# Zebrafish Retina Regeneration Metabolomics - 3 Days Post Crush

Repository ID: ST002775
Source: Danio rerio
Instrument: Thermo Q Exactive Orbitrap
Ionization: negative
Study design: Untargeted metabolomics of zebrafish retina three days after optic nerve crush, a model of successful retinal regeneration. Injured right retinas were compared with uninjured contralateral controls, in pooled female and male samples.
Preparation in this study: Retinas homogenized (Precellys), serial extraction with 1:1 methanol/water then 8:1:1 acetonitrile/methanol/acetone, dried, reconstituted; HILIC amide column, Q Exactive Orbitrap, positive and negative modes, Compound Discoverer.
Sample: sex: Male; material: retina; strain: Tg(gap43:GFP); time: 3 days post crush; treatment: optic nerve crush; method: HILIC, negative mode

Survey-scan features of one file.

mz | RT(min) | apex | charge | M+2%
250.982 | 6.29 | 6.5e4 | - | -
552.206 | 6.31 | 1.0e6 | 1 | -
538.190 | 6.31 | 9.8e4 | - | -
139.051 | 6.31 | 8.4e4 | - | -
152.986 | 6.33 | 3.6e5 | - | -
337.079 | 6.33 | 3.5e5 | - | -
430.158 | 6.33 | 2.4e5 | - | -
175.024 | 6.33 | 1.5e5 | - | -
259.131 | 6.34 | 2.1e5 | - | -
434.862 | 6.34 | 1.8e5 | 1 | -
322.957 | 6.34 | 1.0e5 | - | -
218.067 | 6.36 | 4.9e5 | - | -
101.023 | 6.36 | 4.6e5 | - | -
311.902 | 6.36 | 4.2e5 | 1 | -
374.895 | 6.36 | 1.9e5 | 1 | -
293.892 | 6.36 | 1.7e5 | - | -
271.941 | 6.36 | 1.7e5 | - | -
201.124 | 6.36 | 1.2e5 | - | -
299.007 | 6.36 | 1.1e5 | - | -
370.924 | 6.36 | 1.1e5 | - | -
430.837 | 6.36 | 8.6e4 | - | -
288.900 | 6.36 | 7.9e4 | - | -
316.979 | 6.36 | 7.2e4 | - | -
512.840 | 6.36 | 6.7e4 | - | -
292.892 | 6.38 | 8.1e5 | - | -
370.870 | 6.38 | 6.0e5 | 1 | 17
145.014 | 6.38 | 5.1e5 | - | -
234.922 | 6.38 | 3.8e5 | - | -
392.906 | 6.38 | 1.3e5 | 1 | -
289.897 | 6.38 | 1.3e5 | - | -
256.962 | 6.38 | 1.2e5 | - | -
127.050 | 6.38 | 1.1e5 | - | -
294.889 | 6.38 | 1.1e5 | - | -
211.931 | 6.38 | 8.7e4 | - | -
248.974 | 6.38 | 8.3e4 | - | -
348.867 | 6.38 | 7.9e4 | - | -
293.946 | 6.38 | 7.3e4 | - | -
132.867 | 6.40 | 2.2e5 | - | -
141.019 | 6.40 | 9.4e4 | - | -
391.909 | 6.40 | 7.5e4 | - | -
334.939 | 6.40 | 7.0e4 | - | -
431.142 | 6.41 | 1.3e6 | 1 | -
459.046 | 6.41 | 1.3e6 | 1 | 17
426.127 | 6.41 | 8.5e5 | 1 | -
101.023 | 6.41 | 5.5e5 | - | -
221.067 | 6.41 | 5.4e5 | - | -
313.932 | 6.41 | 3.8e5 | - | -
483.134 | 6.41 | 3.2e5 | - | -
683.227 | 6.41 | 2.9e5 | - | -
533.137 | 6.41 | 2.8e5 | - | -
281.089 | 6.41 | 2.7e5 | - | -
496.180 | 6.41 | 2.5e5 | 1 | -
143.034 | 6.41 | 1.9e5 | - | -
423.113 | 6.41 | 1.8e5 | - | -
441.035 | 6.41 | 1.3e5 | - | -
263.078 | 6.41 | 1.3e5 | - | -
244.131 | 6.41 | 1.3e5 | - | -
204.051 | 6.41 | 9.7e4 | - | -
387.116 | 6.41 | 9.4e4 | - | -
479.054 | 6.41 | 8.8e4 | - | -
134.865 | 6.41 | 8.6e4 | - | -
466.125 | 6.41 | 7.7e4 | - | -
417.126 | 6.41 | 6.7e4 | - | -
312.900 | 6.43 | 2.8e5 | 1 | -
335.953 | 6.43 | 2.5e5 | 1 | -
368.872 | 6.43 | 1.7e5 | - | -
310.957 | 6.43 | 1.1e5 | - | -
352.859 | 6.43 | 9.1e4 | - | -
154.947 | 6.45 | 6.6e5 | - | -
233.925 | 6.45 | 6.1e5 | 1 | 7
236.953 | 6.45 | 5.2e5 | - | -
292.947 | 6.45 | 4.8e5 | - | -
254.982 | 6.45 | 2.8e5 | - | -
314.928 | 6.45 | 2.6e5 | - | -
196.994 | 6.45 | 1.3e5 | - | -
279.099 | 6.45 | 1.3e5 | - | -
287.912 | 6.45 | 1.2e5 | - | -
141.014 | 6.45 | 9.1e4 | - | -
366.887 | 6.45 | 6.8e4 | - | -
156.027 | 6.47 | 8.3e5 | - | -
247.990 | 6.47 | 3.4e5 | - | -
136.990 | 6.47 | 2.0e5 | - | -
346.880 | 6.47 | 1.2e5 | - | -
170.012 | 6.47 | 9.3e4 | - | -
396.932 | 6.47 | 8.8e4 | - | -
236.065 | 6.47 | 8.1e4 | - | -
173.957 | 6.48 | 1.0e6 | 1 | -
174.954 | 6.48 | 6.6e5 | - | -
233.979 | 6.48 | 1.9e5 | - | -
305.065 | 6.48 | 1.4e5 | - | -
265.996 | 6.48 | 9.7e4 | - | -
249.987 | 6.48 | 8.2e4 | - | -
76.969 | 6.48 | 7.7e4 | - | -
254.089 | 6.50 | 1.3e6 | - | -
282.120 | 6.50 | 1.1e6 | - | -
184.059 | 6.50 | 1.0e6 | - | -
74.024 | 6.50 | 7.9e5 | - | -
264.073 | 6.50 | 5.2e5 | - | -
223.020 | 6.50 | 4.8e5 | - | -
279.017 | 6.50 | 4.8e5 | - | -
254.962 | 6.50 | 4.7e5 | - | -
198.044 | 6.50 | 2.2e5 | - | -
260.046 | 6.50 | 2.1e5 | - | -
266.063 | 6.50 | 2.1e5 | - | -
250.985 | 6.50 | 2.0e5 | - | -
278.019 | 6.50 | 1.9e5 | - | -
325.126 | 6.50 | 1.8e5 | - | -
336.965 | 6.50 | 1.6e5 | - | -
276.022 | 6.50 | 1.5e5 | - | -
116.972 | 6.50 | 1.1e5 | - | -
305.024 | 6.50 | 1.1e5 | - | -
232.014 | 6.50 | 1.0e5 | - | -
116.930 | 6.50 | 9.4e4 | - | -
361.020 | 6.50 | 9.3e4 | - | -
293.030 | 6.50 | 9.0e4 | - | -
155.946 | 6.50 | 8.6e4 | - | -
84.044 | 6.50 | 8.5e4 | - | -
348.066 | 6.50 | 8.1e4 | - | -
132.066 | 6.50 | 6.8e4 | - | -
129.018 | 6.52 | 1.2e6 | - | -
145.061 | 6.52 | 1.1e6 | - | -
298.115 | 6.52 | 1.0e6 | - | -
225.062 | 6.52 | 9.0e5 | - | -
203.056 | 6.52 | 8.0e5 | - | -
200.056 | 6.52 | 7.5e5 | - | -
242.052 | 6.52 | 6.8e5 | - | -
84.008 | 6.52 | 6.2e5 | - | -
292.017 | 6.52 | 3.6e5 | - | -
165.040 | 6.52 | 2.8e5 | - | -
200.054 | 6.52 | 2.0e5 | - | -
230.115 | 6.52 | 1.8e5 | - | -
308.100 | 6.52 | 1.6e5 | - | -
99.008 | 6.52 | 1.4e5 | - | -
125.024 | 6.52 | 1.1e5 | - | -
238.031 | 6.52 | 7.6e4 | - | -
375.033 | 6.52 | 7.2e4 | - | -
116.006 | 6.54 | 1.0e6 | - | -
192.911 | 6.54 | 5.8e5 | - | -
201.981 | 6.54 | 5.5e5 | - | -
278.982 | 6.54 | 4.3e5 | - | -
199.001 | 6.54 | 1.5e5 | - | -
205.035 | 6.54 | 1.2e5 | - | -
172.962 | 6.54 | 7.3e4 | - | -
71.013 | 6.55 | 7.6e5 | - | -
156.998 | 6.55 | 2.0e5 | - | -
132.029 | 6.55 | 1.5e5 | - | -
175.037 | 6.57 | 1.2e6 | - | -
256.044 | 6.57 | 8.6e5 | - | -
278.026 | 6.57 | 5.1e5 | - | -
112.039 | 6.57 | 4.6e5 | - | -
196.023 | 6.57 | 2.9e5 | - | -
134.894 | 6.57 | 1.9e5 | - | -
171.020 | 6.57 | 8.0e4 | - | -
160.937 | 6.57 | 7.7e4 | - | -
342.093 | 6.59 | 6.1e5 | - | -
364.075 | 6.59 | 4.0e5 | - | -
112.003 | 6.59 | 9.6e4 | - | -
259.019 | 6.59 | 8.1e4 | - | -
199.134 | 6.59 | 8.0e4 | - | -
136.891 | 6.59 | 7.5e4 | - | -
132.055 | 6.59 | 6.8e4 | - | -
425.985 | 6.61 | 1.9e5 | - | -
146.024 | 6.61 | 1.7e5 | - | -
348.007 | 6.61 | 1.3e5 | - | -
127.050 | 6.62 | 9.5e5 | 1 | -
173.093 | 6.62 | 3.2e5 | - | -
145.064 | 6.62 | 2.6e5 | - | -
286.103 | 6.62 | 1.9e5 | - | -
242.076 | 6.62 | 1.5e5 | - | -
309.069 | 6.62 | 1.2e5 | - | -
262.001 | 6.62 | 1.0e5 | - | -
408.071 | 6.62 | 7.0e4 | - | -
262.990 | 6.64 | 9.6e5 | - | -
292.017 | 6.64 | 7.4e5 | - | -
236.953 | 6.64 | 4.0e5 | - | -
146.058 | 6.64 | 3.2e5 | - | -
378.995 | 6.64 | 2.9e5 | - | -
335.953 | 6.64 | 2.7e5 | - | -
187.108 | 6.64 | 1.8e5 | - | -
481.165 | 6.64 | 1.7e5 | - | -
230.040 | 6.64 | 1.4e5 | - | -
474.983 | 6.64 | 1.3e5 | - | -
369.994 | 6.64 | 1.3e5 | - | -
361.075 | 6.64 | 1.2e5 | - | -
340.968 | 6.64 | 1.2e5 | - | -
395.117 | 6.64 | 1.2e5 | - | -
263.990 | 6.64 | 1.1e5 | - | -
265.021 | 6.64 | 1.1e5 | - | -
257.076 | 6.64 | 1.1e5 | - | -
303.052 | 6.64 | 1.1e5 | - | -
346.880 | 6.64 | 1.1e5 | - | -
322.114 | 6.64 | 1.0e5 | - | -
167.001 | 6.64 | 9.1e4 | - | -
293.017 | 6.64 | 8.3e4 | - | -
243.039 | 6.64 | 7.5e4 | - | -
264.987 | 6.64 | 7.2e4 | - | -
148.990 | 6.64 | 7.0e4 | - | -
410.828 | 6.64 | 6.5e4 | - | -
397.005 | 6.66 | 1.3e6 | 1 | 11
127.050 | 6.66 | 1.2e6 | 1 | -
235.954 | 6.66 | 8.7e5 | - | -
84.008 | 6.66 | 6.3e5 | - | -
219.099 | 6.66 | 5.7e5 | 1 | -
376.137 | 6.66 | 5.2e5 | - | -
320.027 | 6.66 | 5.0e5 | 1 | -
313.932 | 6.66 | 4.1e5 | - | -
200.997 | 6.66 | 3.5e5 | - | -
291.132 | 6.66 | 3.2e5 | - | -
103.039 | 6.66 | 2.4e5 | - | -
125.035 | 6.66 | 1.7e5 | - | -
185.093 | 6.66 | 1.6e5 | - | -
487.179 | 6.66 | 1.4e5 | - | -
146.965 | 6.66 | 1.3e5 | - | -
274.888 | 6.66 | 8.4e4 | - | -
363.126 | 6.66 | 8.2e4 | - | -
389.127 | 6.66 | 8.1e4 | - | -
258.974 | 6.66 | 7.8e4 | - | -
383.115 | 6.66 | 6.5e4 | - | -
129.018 | 6.68 | 1.3e6 | - | -
115.920 | 6.68 | 7.3e5 | - | -
257.975 | 6.68 | 7.2e5 | - | -
382.101 | 6.68 | 6.5e5 | 1 | -
128.034 | 6.68 | 5.6e5 | - | -
196.073 | 6.68 | 3.3e5 | - | -
173.009 | 6.68 | 2.6e5 | - | -
131.034 | 6.68 | 2.6e5 | - | -
244.988 | 6.68 | 2.3e5 | - | -
313.975 | 6.68 | 1.6e5 | - | -
499.220 | 6.68 | 1.3e5 | - | -
132.923 | 6.68 | 1.1e5 | - | -
456.972 | 6.68 | 1.1e5 | - | -
85.028 | 6.68 | 1.0e5 | - | -
550.152 | 6.68 | 9.8e4 | - | -
116.920 | 6.68 | 8.9e4 | - | -
105.037 | 6.68 | 8.4e4 | - | -
155.071 | 6.68 | 7.8e4 | - | -
416.146 | 6.68 | 6.7e4 | - | -
388.015 | 6.69 | 1.3e6 | - | -
159.077 | 6.69 | 1.3e6 | - | -
465.992 | 6.69 | 4.3e5 | - | -
333.044 | 6.69 | 2.4e5 | - | -
296.052 | 6.69 | 2.2e5 | - | -
272.087 | 6.69 | 1.8e5 | - | -
241.050 | 6.69 | 1.1e5 | - | -
261.073 | 6.71 | 6.1e5 | - | -
160.025 | 6.71 | 3.6e5 | - | -
145.064 | 6.71 | 3.2e5 | - | -
108.041 | 6.71 | 7.5e4 | - | -
161.009 | 6.71 | 7.1e4 | - | -
189.088 | 6.73 | 1.2e6 | 1 | -
138.970 | 6.73 | 1.0e6 | - | -
275.097 | 6.73 | 8.3e5 | - | -
259.131 | 6.73 | 7.5e5 | 1 | -
189.048 | 6.73 | 4.7e5 | - | -
237.080 | 6.73 | 3.7e5 | - | -
74.015 | 6.73 | 2.9e5 | - | -
185.022 | 6.73 | 1.6e5 | - | -
72.008 | 6.73 | 1.1e5 | - | -
186.038 | 6.73 | 9.5e4 | - | -
443.149 | 6.73 | 8.0e4 | - | -
279.998 | 6.73 | 7.5e4 | - | -
248.086 | 6.73 | 7.1e4 | - | -
282.011 | 6.75 | 4.6e5 | 1 | -
340.978 | 6.75 | 1.9e5 | - | -
203.033 | 6.75 | 1.9e5 | - | -
355.979 | 6.75 | 1.6e5 | - | -
234.070 | 6.75 | 1.3e5 | - | -
76.030 | 6.75 | 1.1e5 | - | -
447.089 | 6.75 | 1.1e5 | - | -
363.054 | 6.75 | 8.9e4 | - | -
270.899 | 6.75 | 6.6e4 | - | -
278.001 | 6.76 | 8.8e5 | - | -
358.989 | 6.76 | 7.8e5 | 1 | 11
279.037 | 6.76 | 6.4e5 | - | -
97.040 | 6.76 | 3.1e5 | - | -
241.020 | 6.76 | 2.3e5 | - | -
182.012 | 6.76 | 1.3e5 | - | -
108.051 | 6.76 | 6.7e4 | - | -
209.934 | 6.78 | 3.2e5 | - | -
413.012 | 6.78 | 1.2e5 | - | -
280.008 | 6.78 | 1.1e5 | - | -
279.001 | 6.78 | 9.0e4 | - | -
160.937 | 6.78 | 7.5e4 | - | -
78.958 | 6.80 | 6.2e5 | - | -
257.055 | 6.80 | 5.7e5 | 1 | -
129.055 | 6.80 | 4.3e5 | - | -
283.008 | 6.80 | 3.3e5 | - | -
196.902 | 6.80 | 3.0e5 | - | -
344.918 | 6.80 | 2.8e5 | - | -
134.017 | 6.80 | 2.3e5 | - | -
270.889 | 6.80 | 2.1e5 | - | -
287.912 | 6.80 | 1.7e5 | - | -
289.909 | 6.80 | 8.1e4 | - | -
192.911 | 6.82 | 6.0e5 | - | -
302.100 | 6.82 | 5.5e5 | - | -
244.960 | 6.82 | 3.6e5 | - | -
326.908 | 6.82 | 2.0e5 | - | -
196.910 | 6.82 | 2.0e5 | - | -
131.082 | 6.82 | 1.7e5 | - | -
267.940 | 6.82 | 1.5e5 | - | -
219.038 | 6.82 | 1.2e5 | - | -
222.978 | 6.82 | 1.0e5 | - | -
366.887 | 6.82 | 8.9e4 | - | -
422.896 | 6.82 | 8.2e4 | - | -
378.935 | 6.82 | 7.1e4 | - | -
210.932 | 6.83 | 1.2e6 | - | -
350.861 | 6.83 | 8.7e5 | - | -
273.884 | 6.83 | 7.4e5 | - | -
253.051 | 6.83 | 6.5e5 | - | -
174.088 | 6.83 | 4.6e5 | - | -
274.881 | 6.83 | 2.8e5 | - | -
362.929 | 6.83 | 1.7e5 | - | -
268.937 | 6.83 | 8.8e4 | - | -
228.994 | 6.83 | 7.5e4 | - | -
309.110 | 6.85 | 2.6e5 | - | -
268.902 | 6.85 | 1.3e5 | - | -
328.028 | 6.85 | 1.2e5 | - | -
230.944 | 6.85 | 7.8e4 | - | -
136.107 | 6.87 | 1.2e6 | - | -
284.951 | 6.88 | 2.2e5 | - | -
290.895 | 6.90 | 2.2e5 | - | -
295.094 | 6.90 | 2.1e5 | - | -
277.087 | 6.90 | 2.1e5 | - | -
99.925 | 6.90 | 1.6e5 | - | -
379.049 | 6.90 | 9.6e4 | - | -
202.987 | 6.90 | 7.1e4 | - | -
318.849 | 6.90 | 6.7e4 | - | -
246.110 | 6.92 | 3.6e5 | - | -
192.988 | 6.94 | 3.7e5 | - | -
146.082 | 6.94 | 1.3e5 | - | -
212.929 | 6.94 | 8.6e4 | - | -
286.913 | 6.95 | 1.1e6 | - | -
288.910 | 6.95 | 4.7e5 | - | -
220.119 | 6.95 | 3.3e5 | - | -
263.071 | 6.95 | 3.2e5 | - | -
351.861 | 6.95 | 2.4e5 | - | -
364.890 | 6.95 | 1.7e5 | - | -
371.869 | 6.95 | 1.1e5 | - | -
352.859 | 6.95 | 1.0e5 | - | -
430.837 | 6.95 | 7.8e4 | - | -
348.867 | 6.95 | 7.2e4 | - | -
193.035 | 6.97 | 1.3e6 | 1 | -
233.924 | 6.97 | 4.4e5 | - | -
173.957 | 6.97 | 4.1e5 | - | -
292.947 | 6.97 | 3.5e5 | - | -
234.922 | 6.97 | 3.2e5 | - | -
91.029 | 6.97 | 2.3e5 | - | -
211.931 | 6.97 | 1.2e5 | - | -
434.862 | 6.97 | 7.7e4 | - | -
256.962 | 6.97 | 7.7e4 | - | -
364.986 | 6.97 | 7.0e4 | - | -
292.892 | 6.99 | 6.3e5 | - | -
349.039 | 6.99 | 3.1e5 | - | -
480.031 | 6.99 | 9.7e4 | - | -
427.016 | 6.99 | 9.5e4 | - | -
294.889 | 6.99 | 7.8e4 | - | -
114.933 | 7.01 | 1.2e6 | - | -
370.870 | 7.01 | 3.8e5 | - | -
428.839 | 7.01 | 1.6e5 | - | -
240.871 | 7.01 | 1.4e5 | - | -
314.928 | 7.01 | 1.1e5 | - | -
370.924 | 7.01 | 8.6e4 | - | -
178.972 | 7.01 | 8.3e4 | - | -
246.959 | 7.01 | 7.9e4 | - | -
374.896 | 7.01 | 7.4e4 | - | -
293.946 | 7.01 | 7.2e4 | - | -
372.867 | 7.01 | 7.1e4 | - | -
232.979 | 7.02 | 6.4e5 | - | -
311.902 | 7.02 | 3.2e5 | - | -
428.060 | 7.02 | 2.8e5 | - | -
312.900 | 7.02 | 2.3e5 | - | -
305.012 | 7.02 | 1.6e5 | - | -
293.892 | 7.02 | 1.4e5 | - | -
234.872 | 7.02 | 1.0e5 | - | -
132.954 | 7.02 | 9.8e4 | - | -
458.050 | 7.02 | 7.4e4 | - | -
310.957 | 7.02 | 7.3e4 | - | -
502.012 | 7.02 | 6.7e4 | - | -
131.045 | 7.04 | 1.3e6 | 1 | -
128.034 | 7.04 | 8.8e5 | - | -
325.116 | 7.04 | 1.2e5 | - | -
347.054 | 7.04 | 1.2e5 | - | -
113.035 | 7.04 | 1.0e5 | - | -
190.959 | 7.04 | 7.1e4 | - | -
239.872 | 7.04 | 6.6e4 | - | -
397.989 | 7.06 | 4.1e5 | - | -
216.099 | 7.06 | 3.7e5 | - | -
189.962 | 7.06 | 1.2e5 | - | -
216.854 | 7.08 | 1.4e6 | - | -
228.049 | 7.08 | 6.8e5 | 1 | -
101.023 | 7.08 | 4.1e5 | - | -
280.021 | 7.08 | 3.9e5 | - | -
240.052 | 7.08 | 3.3e5 | - | -
515.092 | 7.08 | 2.9e5 | - | -
371.999 | 7.08 | 2.4e5 | - | -
359.046 | 7.08 | 2.0e5 | - | -
493.110 | 7.08 | 1.9e5 | - | -
321.011 | 7.08 | 1.8e5 | - | -
371.002 | 7.08 | 1.7e5 | - | -
266.005 | 7.08 | 1.5e5 | - | -
